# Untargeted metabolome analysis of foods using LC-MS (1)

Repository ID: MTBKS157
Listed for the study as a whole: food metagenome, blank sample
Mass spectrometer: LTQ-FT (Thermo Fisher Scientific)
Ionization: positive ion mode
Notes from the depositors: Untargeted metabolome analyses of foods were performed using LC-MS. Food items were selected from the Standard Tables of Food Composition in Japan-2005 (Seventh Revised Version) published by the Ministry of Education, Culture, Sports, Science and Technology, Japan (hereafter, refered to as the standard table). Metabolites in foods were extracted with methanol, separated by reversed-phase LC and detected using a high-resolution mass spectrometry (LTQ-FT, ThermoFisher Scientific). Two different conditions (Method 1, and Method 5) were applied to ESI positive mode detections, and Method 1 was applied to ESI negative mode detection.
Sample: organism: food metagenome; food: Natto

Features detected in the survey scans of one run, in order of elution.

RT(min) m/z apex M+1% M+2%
70.19 923.504 2.7e5 52 19
70.24 423.363 3.3e5 35 -
70.27 635.417 1.2e6 39 10
70.27 617.406 8.7e5 40 9
70.27 599.396 6.5e5 41 11
70.27 441.373 6.1e5 32 5
70.27 898.556 2.7e5 - -
70.27 500.411 1.3e5 31 -
70.30 749.448 3.1e5 45 13
70.30 459.384 1.5e5 37 -
70.30 543.376 1.4e5 30 -
70.39 437.349 2.0e5 36 -
70.42 839.480 4.8e5 48 16
70.42 967.531 2.0e5 56 20
70.55 456.307 1.6e5 25 -
70.64 238.126 2.0e5 13 -
70.81 404.300 6.7e5 24 3
71.24 360.274 2.2e5 22 -
71.34 386.290 1.8e5 26 -
71.34 384.274 1.3e5 23 -
71.61 914.546 4.5e5 53 15
71.61 425.378 1.6e5 29 -
71.64 795.452 1.3e6 47 -
71.64 811.444 1.7e5 42 15
71.80 458.322 2.5e5 23 -
71.97 955.527 3.3e5 54 19
72.08 1039.549 1.1e6 60 18
72.08 1040.049 1.4e5 28 -
72.08 372.274 1.4e5 21 -
72.14 518.275 1.5e5 31 -
72.19 404.206 4.1e5 26 -
72.19 387.180 3.8e5 22 4
72.19 790.380 3.6e5 47 14
72.24 550.447 1.0e6 39 9
72.87 418.316 7.9e5 24 4
72.87 957.540 4.1e5 54 -
72.93 955.525 1.6e5 52 -
72.96 1069.557 2.8e5 64 22
73.00 694.399 3.0e5 38 10
73.00 677.372 1.5e5 33 -
73.03 987.513 2.7e5 57 20
73.06 929.454 1.4e5 70 -
73.10 839.475 9.3e5 46 16
73.34 458.322 9.4e5 25 5
73.43 765.441 1.8e5 42 -
73.74 658.401 3.5e5 34 9
73.74 623.364 2.1e5 35 9
73.92 923.500 9.4e5 55 19
73.92 366.264 1.6e5 22 -
74.04 557.391 1.6e5 31 9
74.15 971.521 4.4e5 51 18
74.20 313.237 2.2e5 25 -
74.25 476.277 5.8e5 25 4
74.40 374.290 5.8e5 21 -
74.51 324.289 1.6e5 22 -
74.90 730.360 4.1e5 49 14
75.06 839.479 1.7e5 48 20
75.10 1001.532 2.7e5 59 20
75.19 635.415 1.4e5 37 11
75.39 374.290 2.0e5 20 -
75.43 893.488 2.1e5 50 19
75.51 658.401 2.4e5 32 10
75.51 641.374 2.3e5 37 7
75.51 1116.645 1.9e5 59 24
75.56 951.547 5.0e5 52 17
75.62 374.254 2.0e5 22 -
76.12 380.279 2.9e5 25 3
76.26 985.537 2.6e5 57 20
76.26 730.360 1.6e5 49 -
76.42 440.277 3.0e5 20 4
76.46 617.405 1.2e6 40 10
76.46 599.395 4.3e5 38 9
76.46 1269.828 3.9e5 82 37
76.46 652.442 3.1e5 41 11
76.46 441.373 2.0e5 31 5
76.46 423.362 1.5e5 36 7
76.70 416.301 1.3e5 27 -
76.87 380.279 2.8e5 23 4
76.92 388.306 1.4e5 21 -
76.99 472.338 4.1e5 27 5
77.32 941.510 6.2e5 55 -
77.38 696.416 4.1e5 35 10
77.38 679.389 1.6e5 35 -
78.03 315.253 9.3e5 20 2
78.03 667.445 1.5e5 40 -
78.03 297.242 1.5e5 20 -
78.09 440.277 4.9e5 23 3
78.56 825.462 4.1e5 49 15
79.25 955.578 6.3e5 51 15
79.60 388.269 2.3e5 25 -
79.70 955.526 3.4e5 58 19
79.97 468.308 1.4e5 24 -
79.97 909.484 1.4e5 44 -
80.11 546.319 1.4e5 30 -
80.77 1432.868 2.4e5 72 30
80.82 774.386 1.5e5 50 18
80.91 1132.678 1.9e5 60 24
80.97 595.287 1.3e5 31 -
81.12 839.478 2.2e5 46 18
81.16 259.226 2.7e5 17 -
81.16 241.216 2.6e5 16 -
81.39 774.385 1.9e5 51 13
81.63 487.337 2.0e5 26 -
82.26 565.348 1.8e5 34 -
82.88 402.321 3.3e5 24 3
83.13 565.348 1.3e5 31 8
83.40 494.324 1.7e5 27 -
83.53 454.293 1.1e6 24 4
83.58 1048.573 2.3e5 54 17
83.63 595.287 1.0e6 30 7
83.63 577.277 8.0e5 30 7
84.09 846.549 1.5e5 - -
84.41 548.335 1.6e5 34 6
85.26 501.353 1.9e5 29 6
85.50 297.242 3.3e5 21 -
85.50 599.437 3.2e5 34 -
85.57 1360.870 1.3e5 69 -
85.62 1013.568 1.5e5 61 23
85.78 973.626 5.6e5 53 18
85.78 371.290 2.3e5 20 -
85.86 600.421 2.6e5 35 8
85.86 1038.672 2.3e5 - -
85.86 1024.655 1.3e5 56 -
85.98 548.335 8.4e5 31 6
85.98 1067.669 5.8e5 59 21
86.18 579.364 7.7e5 32 7
86.18 927.604 1.4e5 56 -
86.26 480.309 3.9e5 25 5
86.26 999.645 1.4e5 49 -
86.49 366.264 3.2e5 24 -
86.49 255.232 1.6e5 18 -
86.49 273.242 1.3e5 17 -
86.69 1022.637 1.8e5 60 -
86.87 522.283 4.5e5 28 5
86.93 952.600 1.6e5 51 -
87.00 1054.666 1.4e5 62 21
87.13 1038.671 2.5e5 - -
87.42 927.604 3.5e5 54 15
87.60 925.516 2.7e5 53 -
87.60 583.443 2.0e5 37 8
87.66 699.490 1.5e5 43 9
88.05 409.306 1.4e5 24 -
88.17 959.604 1.3e5 57 22
88.28 999.644 1.2e6 57 20
88.59 613.455 5.4e5 40 9
88.59 1132.788 2.6e5 64 -
88.59 1039.407 1.3e5 - -
88.77 380.280 5.2e5 25 -
89.10 1052.688 5.1e5 66 22
89.45 330.264 5.2e5 21 -
89.45 342.264 3.6e5 25 -
89.45 614.438 2.9e5 36 8
89.45 299.258 1.3e5 19 -
89.45 941.620 1.3e5 51 -
89.55 1036.654 8.1e5 63 -
89.55 1024.654 2.3e5 58 -
89.73 937.515 3.0e5 57 17
89.73 954.543 1.5e5 56 18
89.83 1026.671 7.3e5 58 19
89.83 1068.691 1.7e5 66 23
89.89 549.354 2.0e5 32 7
90.09 966.614 3.8e5 55 15
90.09 1052.686 2.5e5 - -
90.16 410.290 1.9e5 25 -
90.29 1027.577 2.5e5 62 22
90.36 269.247 3.4e5 20 -
90.36 287.258 2.4e5 19 -
90.42 941.617 2.9e5 - -
90.49 1058.636 1.7e5 56 17
90.49 1074.609 1.5e5 58 33
90.73 942.621 1.6e5 - -
90.85 597.459 6.0e5 38 9
90.90 713.506 1.5e5 44 10
91.17 1038.670 1.6e5 - -
91.40 368.279 1.3e6 24 3
91.53 597.304 4.3e5 31 7
91.92 356.279 1.6e5 21 -
91.98 344.279 4.8e5 22 -
91.98 1074.668 1.7e5 61 25
92.06 627.469 1.0e6 38 9
92.06 1090.641 1.5e5 64 -
92.23 524.335 2.2e5 31 -
92.38 1050.671 2.5e5 58 -
92.47 949.542 1.7e5 153 -
92.55 1038.671 6.6e5 64 -
92.55 1022.638 5.7e5 62 22
92.74 563.369 3.8e5 34 5
92.85 1057.719 5.8e5 62 21
92.85 1062.669 2.6e5 59 23
92.85 1078.642 2.3e5 62 27
92.91 679.348 1.9e5 48 11
92.91 1071.734 1.6e5 - -
92.96 1054.701 1.4e5 57 -
93.03 980.630 7.7e5 55 19
93.39 1050.672 6.9e5 62 23
93.46 1072.649 1.4e5 59 22
93.69 763.583 4.3e5 50 13
93.82 356.279 2.5e5 23 -
93.96 1070.642 1.6e5 62 -
94.03 1052.687 1.4e5 63 -
